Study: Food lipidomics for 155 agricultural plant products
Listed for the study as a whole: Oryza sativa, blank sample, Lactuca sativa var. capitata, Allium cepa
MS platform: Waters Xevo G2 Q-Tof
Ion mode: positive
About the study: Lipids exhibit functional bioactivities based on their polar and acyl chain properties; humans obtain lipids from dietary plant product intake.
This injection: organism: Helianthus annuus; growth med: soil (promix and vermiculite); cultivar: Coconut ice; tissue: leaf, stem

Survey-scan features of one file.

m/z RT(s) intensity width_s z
188.959 680 8.8e2 6 -
1245.055 680 4.6e2 4 -
1195.089 681 4.7e2 2 -
714.508 681 8.5e2 4 -
717.440 681 5.9e2 4 -
171.148 681 3.7e2 3 -
697.459 681 3.3e2 4 -
575.504 682 4.3e2 1 -
139.045 682 4.3e2 1 -
716.517 683 7.7e2 1 -
716.546 683 3.2e2 3 -
118.088 683 3.9e2 4 -
1246.066 683 4.8e2 2 -
871.569 684 6.6e2 8 -
125.105 684 4.0e2 2 -
170.129 684 1.1e3 9 -
149.931 684 8.9e2 3 -
149.022 684 5.8e2 2 -
714.503 685 1.0e3 2 -
716.521 685 3.9e2 2 -
1285.998 685 4.8e2 2 -
695.471 685 3.2e2 2 -
1351.368 685 4.0e2 1 -
536.440 685 3.7e2 3 -
111.093 686 6.3e2 4 -
1284.988 686 5.8e2 2 -
872.581 686 3.7e2 6 -
715.514 686 3.8e2 3 -
1285.023 686 3.7e2 2 -
129.105 686 3.3e2 1 -
891.896 686 5.8e2 2 -
758.566 687 3.3e2 2 -
129.100 687 7.3e2 2 -
691.510 687 6.7e2 3 -
167.033 687 3.9e2 3 -
155.117 687 3.7e2 6 -
712.486 687 1.1e3 9 1
942.918 687 4.7e2 2 -
169.135 688 7.2e2 5 -
409.372 688 5.3e2 3 -
